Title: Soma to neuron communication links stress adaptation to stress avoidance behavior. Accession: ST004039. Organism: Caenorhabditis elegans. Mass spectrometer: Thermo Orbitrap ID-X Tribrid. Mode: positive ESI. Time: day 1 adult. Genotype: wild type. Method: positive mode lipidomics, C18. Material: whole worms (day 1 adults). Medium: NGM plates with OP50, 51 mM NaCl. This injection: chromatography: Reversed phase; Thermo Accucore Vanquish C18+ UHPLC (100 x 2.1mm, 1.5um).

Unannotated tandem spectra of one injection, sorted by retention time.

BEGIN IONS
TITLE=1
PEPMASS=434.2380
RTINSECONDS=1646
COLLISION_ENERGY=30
59.060 65
74.096 58
88.112 100
97.064 63
99.045 41
107.087 44
169.086 54
180.216 47
245.189 38
END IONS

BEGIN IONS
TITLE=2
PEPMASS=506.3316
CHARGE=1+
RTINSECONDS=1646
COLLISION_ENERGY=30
88.112 100
97.065 46
99.043 40
115.076 34
END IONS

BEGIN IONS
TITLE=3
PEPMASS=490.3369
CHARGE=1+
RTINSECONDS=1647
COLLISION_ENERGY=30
59.060 59
74.096 40
88.112 100
123.081 51
END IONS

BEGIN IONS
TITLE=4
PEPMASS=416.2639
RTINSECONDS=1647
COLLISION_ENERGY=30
52.142 37
61.034 37
74.096 48
88.112 100
125.456 40
END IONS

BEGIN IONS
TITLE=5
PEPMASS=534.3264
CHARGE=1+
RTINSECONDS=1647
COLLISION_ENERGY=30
75.044 74
88.111 100
91.945 68
156.104 73
452.550 79
523.780 67
END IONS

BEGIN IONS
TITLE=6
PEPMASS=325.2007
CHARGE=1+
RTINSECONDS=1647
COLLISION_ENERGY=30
51.107 100
70.894 86
74.605 83
108.436 84
156.657 94
166.270 86
224.710 81
END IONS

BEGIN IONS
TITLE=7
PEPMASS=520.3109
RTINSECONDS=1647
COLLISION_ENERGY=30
99.044 87
114.630 97
172.577 100
183.609 92
193.454 97
204.666 78
211.263 89
END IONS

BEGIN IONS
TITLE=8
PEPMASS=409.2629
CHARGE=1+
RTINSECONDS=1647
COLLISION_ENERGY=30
57.170 88
59.385 100
96.941 85
101.060 91
128.766 83
131.521 85
150.361 87
173.223 98
END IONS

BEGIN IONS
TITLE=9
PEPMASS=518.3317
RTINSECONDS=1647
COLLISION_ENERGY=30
88.112 100
148.076 77
262.945 76
351.136 84
END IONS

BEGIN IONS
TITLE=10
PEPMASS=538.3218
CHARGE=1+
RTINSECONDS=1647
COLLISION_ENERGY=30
57.506 89
70.257 75
71.830 80
72.540 85
72.855 84
99.045 97
129.021 100
146.763 82
228.698 79
533.142 75
END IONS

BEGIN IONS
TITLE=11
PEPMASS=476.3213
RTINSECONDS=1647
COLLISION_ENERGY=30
74.097 100
86.071 51
102.127 67
180.089 60
193.833 59
294.865 52
353.705 53
END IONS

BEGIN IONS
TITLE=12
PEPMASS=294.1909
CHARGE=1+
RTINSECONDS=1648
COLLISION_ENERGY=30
58.743 91
59.653 81
66.675 80
69.334 81
75.021 90
93.886 100
101.528 99
133.548 86
136.948 94
END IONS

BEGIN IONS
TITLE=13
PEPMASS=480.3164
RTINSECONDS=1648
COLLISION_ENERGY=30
56.247 66
57.211 69
62.665 70
63.683 100
70.567 74
77.962 76
80.076 71
86.172 87
165.383 66
198.201 71
297.393 74
END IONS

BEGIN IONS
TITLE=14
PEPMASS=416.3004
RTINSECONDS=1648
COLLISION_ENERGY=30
59.060 46
68.053 26
88.112 100
97.065 23
END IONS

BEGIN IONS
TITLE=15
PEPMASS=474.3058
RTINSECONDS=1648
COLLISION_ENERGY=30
88.112 100
307.273 53
435.254 62
448.737 58
END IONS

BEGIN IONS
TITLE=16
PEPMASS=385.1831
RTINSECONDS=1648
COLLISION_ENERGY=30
66.998 97
91.926 97
109.065 100
123.042 88
141.077 85
159.009 75
END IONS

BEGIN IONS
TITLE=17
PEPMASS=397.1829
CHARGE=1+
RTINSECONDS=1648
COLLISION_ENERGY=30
129.809 93
277.055 100
END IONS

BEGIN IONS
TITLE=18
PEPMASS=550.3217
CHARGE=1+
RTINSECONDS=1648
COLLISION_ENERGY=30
82.117 91
113.209 97
170.348 95
217.233 100
END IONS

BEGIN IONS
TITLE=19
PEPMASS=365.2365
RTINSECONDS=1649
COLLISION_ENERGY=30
59.060 100
73.644 100
97.258 79
117.682 91
302.871 93
END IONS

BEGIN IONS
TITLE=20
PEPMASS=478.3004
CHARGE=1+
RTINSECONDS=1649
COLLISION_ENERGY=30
59.060 100
62.996 60
67.058 54
74.095 59
97.057 58
97.064 68
99.044 66
105.071 51
113.059 74
371.192 55
END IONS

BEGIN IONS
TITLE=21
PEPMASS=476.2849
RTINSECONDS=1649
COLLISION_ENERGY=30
59.060 85
74.096 97
88.112 89
96.101 79
99.044 100
169.086 86
233.761 71
END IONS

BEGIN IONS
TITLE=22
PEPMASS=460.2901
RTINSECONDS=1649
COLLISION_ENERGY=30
59.060 93
88.112 100
119.086 83
177.010 81
END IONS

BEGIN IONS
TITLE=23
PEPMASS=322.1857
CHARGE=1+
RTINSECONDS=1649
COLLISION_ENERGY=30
56.563 82
59.391 85
83.381 94
90.886 84
130.305 85
134.735 81
193.091 86
230.860 100
279.387 92
END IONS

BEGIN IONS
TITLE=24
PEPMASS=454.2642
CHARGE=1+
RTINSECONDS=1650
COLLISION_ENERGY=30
88.112 100
99.044 71
183.073 81
292.076 68
END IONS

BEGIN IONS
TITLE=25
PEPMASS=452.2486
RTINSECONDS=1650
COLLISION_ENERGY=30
50.604 94
121.284 100
END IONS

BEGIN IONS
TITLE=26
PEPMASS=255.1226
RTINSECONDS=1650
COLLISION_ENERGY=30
97.064 70
107.085 67
111.044 100
121.101 64
167.107 75
220.150 64
END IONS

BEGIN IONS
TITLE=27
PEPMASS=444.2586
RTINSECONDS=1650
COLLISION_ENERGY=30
51.358 46
52.985 51
63.797 52
88.112 100
415.590 54
END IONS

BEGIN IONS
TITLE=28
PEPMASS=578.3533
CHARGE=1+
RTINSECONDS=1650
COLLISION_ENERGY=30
171.048 92
196.095 80
203.168 100
290.046 96
END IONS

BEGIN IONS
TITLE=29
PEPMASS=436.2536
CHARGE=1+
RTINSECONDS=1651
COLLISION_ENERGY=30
53.433 85
60.151 81
62.607 87
74.096 100
342.961 100
END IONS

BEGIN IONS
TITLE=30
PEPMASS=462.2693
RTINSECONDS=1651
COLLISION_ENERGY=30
59.061 43
88.112 100
97.065 57
102.127 57
144.025 35
203.943 36
212.038 33
263.978 37
END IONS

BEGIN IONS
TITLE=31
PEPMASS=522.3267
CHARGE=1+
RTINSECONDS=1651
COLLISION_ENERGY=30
88.112 100
97.065 64
189.173 60
207.878 69
309.703 67
END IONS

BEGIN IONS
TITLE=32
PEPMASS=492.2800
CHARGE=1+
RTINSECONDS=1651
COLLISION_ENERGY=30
59.060 58
67.039 45
74.096 55
97.065 100
113.059 47
233.890 53
END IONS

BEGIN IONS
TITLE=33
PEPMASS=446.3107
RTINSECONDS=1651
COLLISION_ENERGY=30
88.112 100
99.044 40
155.835 29
179.106 28
278.830 30
295.937 32
END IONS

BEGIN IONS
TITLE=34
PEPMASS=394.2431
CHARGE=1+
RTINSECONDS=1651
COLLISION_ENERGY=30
56.902 91
88.055 79
88.112 100
212.192 98
322.888 84
END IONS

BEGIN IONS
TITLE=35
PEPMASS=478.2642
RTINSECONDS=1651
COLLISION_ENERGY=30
59.060 98
88.112 100
99.044 94
113.059 80
148.980 65
365.104 74
END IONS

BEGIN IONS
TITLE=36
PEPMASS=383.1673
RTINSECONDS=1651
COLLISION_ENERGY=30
60.946 100
END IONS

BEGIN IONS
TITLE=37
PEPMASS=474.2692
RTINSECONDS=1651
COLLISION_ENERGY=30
64.094 33
80.096 34
88.112 100
123.080 38
351.400 32
END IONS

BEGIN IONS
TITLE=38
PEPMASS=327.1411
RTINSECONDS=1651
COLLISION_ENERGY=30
54.873 75
74.717 86
137.894 75
162.676 99
213.700 88
310.903 100
END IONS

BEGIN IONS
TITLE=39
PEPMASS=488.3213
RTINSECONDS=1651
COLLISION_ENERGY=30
59.060 55
64.122 33
70.126 36
82.575 33
88.112 100
94.831 29
218.623 31
275.579 31
END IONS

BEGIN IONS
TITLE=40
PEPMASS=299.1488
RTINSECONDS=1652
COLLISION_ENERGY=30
53.976 83
56.952 85
184.857 80
209.991 83
231.216 100
247.936 84
299.146 95
END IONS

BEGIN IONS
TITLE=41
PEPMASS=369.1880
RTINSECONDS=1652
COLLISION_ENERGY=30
62.501 100
65.635 88
107.464 90
154.115 93
END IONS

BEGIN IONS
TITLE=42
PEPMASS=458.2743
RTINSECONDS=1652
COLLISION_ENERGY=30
56.818 57
59.608 54
88.112 100
127.690 48
216.720 47
241.990 45
322.473 54
END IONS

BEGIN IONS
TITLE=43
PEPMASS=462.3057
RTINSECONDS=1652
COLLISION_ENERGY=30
59.060 61
88.112 100
102.127 55
201.916 36
206.149 38
248.229 33
452.722 33
END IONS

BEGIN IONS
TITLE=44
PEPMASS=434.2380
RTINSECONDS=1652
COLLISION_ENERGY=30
74.096 100
88.112 78
97.064 46
123.081 48
138.030 32
261.921 32
END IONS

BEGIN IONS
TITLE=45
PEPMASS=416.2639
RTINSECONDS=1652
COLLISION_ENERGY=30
68.340 35
74.798 35
88.112 100
89.714 34
100.712 29
102.127 35
184.498 34
229.651 39
406.451 36
END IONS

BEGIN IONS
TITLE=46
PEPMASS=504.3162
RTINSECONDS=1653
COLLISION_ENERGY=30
88.112 100
95.099 29
102.127 39
261.101 35
346.720 34
END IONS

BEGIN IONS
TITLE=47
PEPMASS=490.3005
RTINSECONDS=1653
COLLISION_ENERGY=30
59.061 40
88.112 100
99.044 39
113.059 32
138.827 32
218.228 35
END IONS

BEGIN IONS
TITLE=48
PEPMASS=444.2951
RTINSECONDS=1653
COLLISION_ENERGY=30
88.112 100
107.898 34
288.988 45
322.811 36
END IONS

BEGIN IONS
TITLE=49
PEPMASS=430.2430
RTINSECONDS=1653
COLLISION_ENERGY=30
59.060 45
88.112 100
132.915 40
373.869 45
408.258 35
END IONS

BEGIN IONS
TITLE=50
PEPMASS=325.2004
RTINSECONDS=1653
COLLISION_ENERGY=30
123.080 100
160.831 59
239.785 68
END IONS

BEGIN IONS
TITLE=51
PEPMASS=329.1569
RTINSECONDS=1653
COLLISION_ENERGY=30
58.125 90
59.144 100
59.978 82
62.656 92
127.855 83
212.300 98
307.790 85
END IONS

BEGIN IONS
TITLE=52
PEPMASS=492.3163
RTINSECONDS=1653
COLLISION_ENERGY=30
59.060 94
88.112 100
99.044 75
115.001 59
123.082 91
END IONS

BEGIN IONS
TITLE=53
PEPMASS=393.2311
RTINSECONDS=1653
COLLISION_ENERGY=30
178.809 100
265.153 89
END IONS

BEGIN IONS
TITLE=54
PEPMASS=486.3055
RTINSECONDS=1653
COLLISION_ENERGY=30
51.796 45
57.377 45
60.228 47
66.192 44
87.340 45
88.112 100
345.565 48
378.502 46
END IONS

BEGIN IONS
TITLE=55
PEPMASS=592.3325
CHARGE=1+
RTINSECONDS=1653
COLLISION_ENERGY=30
68.966 93
78.929 89
85.040 89
86.934 93
191.840 88
195.027 95
231.275 98
244.733 100
386.021 100
390.697 98
401.889 95
474.337 88
544.082 99
589.741 91
END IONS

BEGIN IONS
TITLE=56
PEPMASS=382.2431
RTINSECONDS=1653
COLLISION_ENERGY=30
62.861 86
64.636 85
66.201 91
83.582 99
141.093 95
188.126 100
END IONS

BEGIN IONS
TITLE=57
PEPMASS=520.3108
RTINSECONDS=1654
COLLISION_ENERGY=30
88.112 100
97.065 51
99.070 48
123.081 60
161.908 54
END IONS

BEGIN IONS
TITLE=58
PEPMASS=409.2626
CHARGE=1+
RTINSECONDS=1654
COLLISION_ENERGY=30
79.071 65
91.016 75
128.926 100
166.016 70
348.922 68
END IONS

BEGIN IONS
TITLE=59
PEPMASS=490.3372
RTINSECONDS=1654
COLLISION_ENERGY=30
53.067 41
74.096 37
83.057 36
88.112 100
420.941 32
END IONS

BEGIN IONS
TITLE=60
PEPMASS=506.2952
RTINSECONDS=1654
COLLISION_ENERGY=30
88.112 100
97.065 71
123.080 43
242.864 30
END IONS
